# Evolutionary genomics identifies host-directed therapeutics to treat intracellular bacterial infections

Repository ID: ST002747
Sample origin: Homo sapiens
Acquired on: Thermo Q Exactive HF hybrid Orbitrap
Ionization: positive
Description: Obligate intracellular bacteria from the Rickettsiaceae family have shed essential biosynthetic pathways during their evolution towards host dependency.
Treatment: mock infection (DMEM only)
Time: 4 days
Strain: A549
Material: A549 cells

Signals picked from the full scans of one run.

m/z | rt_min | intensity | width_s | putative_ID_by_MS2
962.9017 | 10.95 | 1.5e7 | 9 |
850.7861 | 10.95 | 5.7e8 | 6 |
947.8829 | 10.95 | 6.2e7 | 8 |
824.7706 | 10.95 | 3.8e7 | 6 |
577.5188 | 10.95 | 2.2e7 | 7 | C37H69O4+
932.8636 | 10.95 | 1.6e7 | 9 | C59H114NO6+
918.8332 | 10.95 | 1.5e7 | 8 |
876.8018 | 10.97 | 1.3e9 | 8 | TG 52:2, C55H102O6 [M+NH4]+
903.8203 | 10.97 | 5.4e8 | 9 |
961.8983 | 10.97 | 4.0e7 | 9 |
946.8797 | 10.98 | 9.0e7 | 9 |
972.8952 | 10.98 | 5.9e7 | 10 |
986.9108 | 10.98 | 3.7e7 | 11 |
917.8283 | 10.98 | 2.5e7 | 8 |
603.5343 | 10.98 | 1.6e7 | 8 | C39H72O5 [M+H-H2O]+
974.9032 | 10.98 | 1.4e7 | 11 |
943.8445 | 10.98 | 1.4e7 | 8 |
902.8173 | 11.00 | 8.3e8 | 9 | TG 54:3, C57H104O6 [M+NH4]+
881.7568 | 11.00 | 1.7e7 | 10 |
973.8988 | 11.00 | 4.3e7 | 9 |
987.9142 | 11.01 | 2.7e7 | 11 |
369.3515 | 11.02 | 3.1e7 | 5 | C27H45+
884.8063 | 11.02 | 3.0e7 | 6 |
907.7728 | 11.02 | 2.1e7 | 7 |
858.7911 | 11.02 | 1.3e7 | 20 |
999.9150 | 11.03 | 1.1e7 | 10 |
998.9108 | 11.06 | 1.5e7 | 11 |
928.8328 | 11.09 | 2.5e8 | 11 | TG 56:4, C59H106O6 [M+NH4]+
1012.9260 | 11.09 | 1.3e7 | 10 |
782.7598 | 11.09 | 1.3e7 | 6 | C49H96O5 [M+NH4]+
864.8011 | 11.10 | 2.9e7 | 10 | C54H106NO6+
808.7755 | 11.12 | 7.3e7 | 8 | C51H98O5 [M+NH4]+
954.8484 | 11.13 | 1.4e8 | 10 | TG 58:5, C61H108O6 [M+NH4]+
904.8700 | 11.14 | 1.3e7 | 7 |
918.8856 | 11.15 | 1.1e7 | 8 |
834.7912 | 11.15 | 1.4e8 | 8 |
890.8170 | 11.15 | 7.2e7 | 9 |
563.5400 | 11.16 | 1.4e7 | 8 |
860.8068 | 11.17 | 7.7e7 | 8 | C55H102O5 [M+NH4]+
916.8325 | 11.17 | 5.7e7 | 8 | TG 55:3, C58H106O6 [M+NH4]+
980.8634 | 11.20 | 6.8e7 | 8 | C63H114NO6+
942.8476 | 11.20 | 1.9e7 | 10 |
1006.8781 | 11.23 | 2.7e7 | 10 | C65H116NO6+
910.8234 | 11.27 | 5.5e7 | 7 |
936.8387 | 11.27 | 4.9e7 | 7 |
886.8221 | 11.29 | 3.6e7 | 11 |
912.8364 | 11.29 | 3.2e7 | 13 |
962.9097 | 11.33 | 2.5e7 | 6 |
852.8017 | 11.33 | 2.0e7 | 5 |
904.8331 | 11.33 | 5.9e8 | 7 | TG 54:2, C57H106O6 [M+NH4]+
878.8176 | 11.33 | 3.1e8 | 6 | TG 52:1, C55H104O6 [M+NH4]+
974.9112 | 11.33 | 4.8e7 | 7 |
988.9262 | 11.33 | 4.2e7 | 7 |
948.8952 | 11.33 | 2.8e7 | 6 |
1000.9268 | 11.33 | 2.5e7 | 8 |
1015.9456 | 11.33 | 1.6e7 | 9 |
909.7881 | 11.33 | 1.2e7 | 10 | C57H106O6 [M+Na]+
930.8486 | 11.35 | 3.4e8 | 9 |
1014.9420 | 11.38 | 2.1e7 | 9 |
956.8641 | 11.40 | 1.2e8 | 10 | TG 58:4, C61H110O6 [M+NH4]+
938.8536 | 11.41 | 1.8e7 | 12 |
862.8226 | 11.47 | 1.7e8 | 7 |
982.8797 | 11.47 | 6.5e7 | 10 | TG 60:5, C63H112O6 [M+NH4]+
1032.8954 | 11.47 | 1.3e7 | 7 |
836.8070 | 11.48 | 1.7e8 | 6 |
810.7914 | 11.48 | 4.0e7 | 5 |
563.5400 | 11.48 | 3.2e7 | 6 |
920.9008 | 11.48 | 1.8e7 | 6 |
906.8854 | 11.48 | 1.7e7 | 6 |
537.5239 | 11.48 | 1.7e7 | 5 |
946.9168 | 11.48 | 1.5e7 | 8 |
932.9015 | 11.48 | 1.4e7 | 7 |
888.8382 | 11.50 | 4.4e7 | 12 | C57H106O5 [M+NH4]+
1008.8950 | 11.50 | 3.8e7 | 7 | TG 62:6, C65H114O6 [M+NH4]+
918.8471 | 11.50 | 2.5e7 | 7 |
921.9043 | 11.50 | 1.2e7 | 7 |
944.8636 | 11.52 | 2.3e7 | 7 | C60H114NO6+
914.8539 | 11.64 | 3.0e7 | 8 |
940.8693 | 11.65 | 1.2e7 | 12 | C61H114NO5+
1016.9575 | 11.68 | 1.8e7 | 8 |
958.8801 | 11.69 | 2.5e8 | 7 | TG 58:3, C61H112O6 [M+NH4]+
932.8646 | 11.69 | 2.1e8 | 7 | TG 56:2, C59H110O6 [M+NH4]+
906.8490 | 11.69 | 8.4e7 | 6 | TG 54:1, C57H108O6 [M+NH4]+
1028.9583 | 11.69 | 1.7e7 | 8 |
1002.9426 | 11.69 | 1.6e7 | 7 |
1042.9739 | 11.69 | 1.9e7 | 8 | C67H128NO6+
984.8955 | 11.71 | 1.1e8 | 8 | TG 60:4, C63H114O6 [M+NH4]+
1011.9143 | 11.80 | 2.3e7 | 12 |
864.8383 | 11.84 | 8.8e7 | 5 |
1010.9109 | 11.84 | 3.1e7 | 12 | TG 62:5, C65H116O6 [M+NH4]+
838.8226 | 11.84 | 2.9e7 | 4 | C53H108NO5+
946.8789 | 11.84 | 2.0e7 | 6 | C60H116NO6+
948.9323 | 11.84 | 1.2e7 | 5 |
934.9171 | 11.84 | 1.1e7 | 5 |
890.8540 | 11.84 | 6.1e7 | 5 | C57H112NO5+
972.8952 | 11.84 | 2.7e7 | 6 |
1036.9260 | 11.84 | 1.9e7 | 8 | C67H122NO6+
916.8696 | 11.85 | 2.9e7 | 7 | C59H110O5 [M+NH4]+
998.9104 | 11.85 | 1.1e7 | 7 | TG 61:4, C64H116O6 [M+NH4]+
942.8853 | 11.92 | 1.3e7 | 8 | C61H116NO5+
